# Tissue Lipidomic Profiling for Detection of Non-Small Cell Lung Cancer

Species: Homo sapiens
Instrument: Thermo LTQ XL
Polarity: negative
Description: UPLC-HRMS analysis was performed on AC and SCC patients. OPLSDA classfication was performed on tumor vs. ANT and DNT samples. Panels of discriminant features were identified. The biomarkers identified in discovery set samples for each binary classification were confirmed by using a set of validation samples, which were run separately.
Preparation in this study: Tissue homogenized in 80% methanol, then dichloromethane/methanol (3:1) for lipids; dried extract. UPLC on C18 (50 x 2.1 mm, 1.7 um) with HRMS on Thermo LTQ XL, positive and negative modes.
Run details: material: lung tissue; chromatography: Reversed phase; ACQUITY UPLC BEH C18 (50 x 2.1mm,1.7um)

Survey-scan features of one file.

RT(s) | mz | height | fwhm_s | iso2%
270 | 234.078 | 5.0e4 | 82 | -
271 | 743.488 | 3.8e5 | 20 | -
271 | 659.512 | 2.6e5 | 12 | -
271 | 526.448 | 1.3e5 | 12 | -
271 | 709.507 | 9.9e4 | 9 | -
271 | 810.531 | 9.3e4 | 10 | -
271 | 594.436 | 9.1e4 | 10 | -
271 | 235.926 | 5.3e4 | 49 | -
271 | 764.524 | 5.0e4 | 13 | -
273 | 787.523 | 2.4e5 | 12 | -
273 | 790.486 | 1.3e5 | 8 | -
273 | 734.501 | 8.8e4 | 9 | -
273 | 144.991 | 7.0e4 | 192 | -
273 | 764.565 | 4.7e4 | 9 | -
274 | 794.556 | 2.5e5 | 10 | -
274 | 662.476 | 9.0e4 | 10 | -
274 | 317.050 | 5.4e4 | 6 | -
274 | 297.069 | 4.9e4 | 17 | -
274 | 547.146 | 4.9e4 | 15 | -
274 | 117.044 | 4.7e4 | 15 | -
274 | 765.576 | 4.6e4 | 7 | -
275 | 760.517 | 1.2e5 | 20 | -
275 | 878.585 | 9.0e4 | 8 | -
275 | 115.039 | 6.0e4 | 113 | -
275 | 204.956 | 5.6e4 | 53 | -
275 | 125.034 | 5.5e4 | 98 | -
275 | 712.469 | 5.4e4 | 7 | -
275 | 221.082 | 4.9e4 | 27 | -
275 | 343.114 | 4.9e4 | 12 | -
276 | 791.489 | 6.7e4 | 9 | -
277 | 768.494 | 8.2e4 | 13 | -
277 | 808.522 | 7.6e4 | 17 | -
278 | 742.548 | 5.3e4 | 20 | -
280 | 1167.702 | 5.6e5 | 13 | 26
280 | 121.039 | 4.5e5 | 22 | -
280 | 552.464 | 1.9e5 | 10 | -
280 | 720.492 | 1.8e5 | 9 | -
280 | 1071.173 | 1.2e5 | 8 | -
280 | 502.394 | 9.0e4 | 13 | -
280 | 784.521 | 6.3e4 | 6 | -
280 | 664.493 | 5.7e4 | 10 | -
280 | 146.045 | 5.0e4 | 22 | -
281 | 720.898 | 5.5e5 | 13 | -
281 | 734.476 | 3.2e5 | 9 | -
281 | 620.451 | 2.1e5 | 8 | -
281 | 813.538 | 2.1e5 | 10 | -
281 | 807.520 | 1.2e5 | 17 | -
281 | 738.510 | 5.9e4 | 8 | -
281 | 789.577 | 5.7e4 | 11 | -
281 | 889.516 | 5.6e4 | 14 | -
282 | 638.477 | 4.7e5 | 12 | -
282 | 685.527 | 2.4e5 | 12 | -
282 | 816.541 | 1.5e5 | 11 | -
282 | 666.472 | 1.4e5 | 9 | -
282 | 735.523 | 1.0e5 | 8 | -
282 | 569.454 | 8.4e4 | 10 | -
282 | 842.556 | 7.6e4 | 12 | -
283 | 810.506 | 2.3e5 | 9 | -
283 | 1073.659 | 9.0e4 | 9 | -
283 | 141.045 | 6.9e4 | 116 | -
283 | 866.516 | 6.3e4 | 12 | -
284 | 195.040 | 2.8e5 | 267 | -
284 | 915.600 | 2.5e5 | 11 | 22
284 | 969.611 | 1.7e5 | 8 | -
284 | 163.003 | 8.2e4 | 196 | -
284 | 112.003 | 5.2e4 | 7 | -
284 | 208.051 | 4.7e4 | 12 | -
285 | 1191.772 | 1.4e5 | 15 | -
285 | 961.606 | 1.3e5 | 9 | -
287 | 236.105 | 6.1e4 | 75 | -
287 | 223.798 | 6.0e4 | 11 | -
287 | 131.043 | 5.6e4 | 15 | -
287 | 724.911 | 5.1e4 | 30 | -
287 | 197.082 | 4.9e4 | 14 | -
288 | 742.548 | 4.9e4 | 8 | -
288 | 190.061 | 4.6e4 | 6 | -
289 | 900.577 | 3.1e5 | 13 | -
289 | 949.507 | 1.1e5 | 11 | -
289 | 793.543 | 8.9e4 | 25 | -
289 | 756.483 | 8.2e4 | 9 | -
289 | 736.492 | 8.0e4 | 13 | -
289 | 892.534 | 5.6e4 | 13 | -
290 | 688.491 | 1.2e5 | 16 | -
290 | 738.485 | 7.9e4 | 15 | -
290 | 881.430 | 6.9e4 | 7 | -
290 | 200.082 | 5.0e4 | 6 | -
291 | 816.502 | 1.5e5 | 18 | -
291 | 255.844 | 1.4e5 | 13 | -
291 | 294.179 | 6.7e4 | 43 | -
291 | 160.998 | 4.8e4 | 7 | -
293 | 316.739 | 4.0e5 | 12 | -
293 | 318.737 | 1.7e5 | 12 | -
293 | 786.533 | 1.2e5 | 8 | -
293 | 700.909 | 6.4e4 | 11 | -
293 | 257.842 | 5.5e4 | 9 | -
294 | 818.556 | 1.5e5 | 9 | -
294 | 765.503 | 6.5e4 | 16 | -
294 | 194.035 | 5.1e4 | 5 | -
294 | 764.499 | 4.8e4 | 7 | -
295 | 736.516 | 1.7e5 | 7 | -
295 | 827.556 | 1.1e5 | 14 | -
295 | 172.014 | 5.0e4 | 75 | -
297 | 290.069 | 5.1e5 | 13 | -
298 | 323.079 | 5.5e5 | 56 | -
298 | 174.860 | 3.1e5 | 8 | -
298 | 301.085 | 1.6e5 | 5 | -
300 | 158.974 | 5.2e5 | 10 | -
300 | 177.859 | 4.1e5 | 7 | -
300 | 212.849 | 3.9e5 | 9 | -
300 | 248.082 | 3.5e5 | 8 | -
300 | 182.035 | 3.4e5 | 8 | -
300 | 184.051 | 2.4e5 | 7 | -
300 | 186.030 | 2.3e5 | 8 | -
300 | 109.998 | 1.8e5 | 3 | -
300 | 179.859 | 1.6e5 | 6 | -
300 | 154.040 | 1.4e5 | 14 | -
301 | 146.035 | 5.8e5 | 20 | -
301 | 122.035 | 5.2e5 | 6 | -
301 | 108.019 | 4.6e5 | 8 | -
301 | 543.407 | 4.5e5 | 6 | -
301 | 810.538 | 4.2e5 | 3 | -
301 | 264.077 | 3.4e5 | 5 | -
301 | 155.035 | 3.0e5 | 265 | -
301 | 295.049 | 3.0e5 | 3 | -
301 | 147.019 | 2.7e5 | 8 | -
301 | 194.046 | 2.2e5 | 5 | -
302 | 165.018 | 5.3e5 | 16 | -
302 | 311.116 | 5.2e5 | 5 | -
302 | 545.346 | 5.1e5 | 5 | -
302 | 358.952 | 4.3e5 | 6 | -
302 | 192.881 | 4.1e5 | 8 | -
302 | 134.864 | 4.0e5 | 17 | -
302 | 765.478 | 4.0e5 | 5 | -
302 | 173.046 | 3.5e5 | 7 | -
303 | 722.514 | 5.7e5 | 7 | -
303 | 356.951 | 5.3e5 | 6 | -
303 | 470.126 | 4.9e5 | 5 | -
303 | 756.483 | 4.9e5 | 5 | -
303 | 841.527 | 4.7e5 | 7 | -
303 | 313.060 | 4.3e5 | 10 | -
303 | 134.893 | 3.4e5 | 10 | -
304 | 578.419 | 5.4e5 | 5 | -
304 | 206.972 | 4.3e5 | 8 | -
304 | 100.837 | 4.0e5 | 7 | -
304 | 261.060 | 3.7e5 | 16 | -
304 | 172.829 | 3.4e5 | 7 | -
304 | 170.035 | 3.2e5 | 12 | -
305 | 100.839 | 4.7e5 | 8 | -
305 | 209.046 | 4.0e5 | 17 | -
306 | 307.067 | 5.4e5 | 14 | -
306 | 905.520 | 4.8e5 | 14 | -
306 | 1139.650 | 4.6e5 | 13 | -
308 | 144.019 | 4.7e5 | 320 | -
308 | 182.035 | 4.5e5 | 13 | -
308 | 353.201 | 3.9e5 | 23 | -
308 | 137.023 | 3.5e5 | 75 | -
309 | 170.832 | 4.6e5 | 6 | -
309 | 585.361 | 4.0e5 | 21 | -
309 | 295.050 | 3.3e5 | 16 | -
310 | 315.056 | 5.4e5 | 17 | -
310 | 275.994 | 4.6e5 | 11 | -
311 | 1029.403 | 5.2e5 | 5 | -
311 | 118.003 | 4.0e5 | 14 | -
311 | 220.885 | 3.6e5 | 8 | -
311 | 221.136 | 2.1e5 | 8 | -
312 | 309.174 | 5.9e5 | 21 | -
312 | 168.019 | 5.5e5 | 60 | -
312 | 1047.585 | 5.3e5 | 11 | -
312 | 958.447 | 3.3e5 | 9 | -
313 | 981.555 | 4.6e5 | 12 | -
313 | 195.050 | 3.2e5 | 8 | -
313 | 138.969 | 3.1e5 | 7 | -
313 | 134.893 | 3.0e5 | 36 | -
313 | 178.858 | 2.6e5 | 16 | -
313 | 136.998 | 2.1e5 | 8 | -
313 | 117.018 | 1.8e5 | 17 | -
314 | 1060.417 | 2.8e5 | 8 | -
314 | 167.035 | 2.7e5 | 9 | -
314 | 896.538 | 2.4e5 | 7 | -
314 | 1058.419 | 2.2e5 | 6 | -
314 | 397.227 | 1.9e5 | 6 | -
314 | 166.017 | 1.4e5 | 9 | -
316 | 1061.416 | 3.6e5 | 9 | -
316 | 180.859 | 3.2e5 | 38 | -
316 | 761.524 | 3.0e5 | 9 | -
316 | 185.046 | 2.7e5 | 5 | -
316 | 1059.417 | 2.4e5 | 6 | -
316 | 264.077 | 2.3e5 | 9 | -
316 | 176.858 | 1.8e5 | 8 | -
316 | 148.014 | 1.8e5 | 13 | -
316 | 135.970 | 1.7e5 | 17 | -
316 | 179.859 | 1.3e5 | 12 | -
317 | 849.558 | 2.9e5 | 12 | -
317 | 372.140 | 2.2e5 | 9 | -
317 | 160.014 | 2.0e5 | 39 | -
317 | 207.030 | 1.7e5 | 12 | -
317 | 182.861 | 1.6e5 | 10 | -
317 | 197.046 | 1.6e5 | 45 | -
318 | 585.329 | 5.4e5 | 14 | -
318 | 163.060 | 3.0e5 | 69 | -
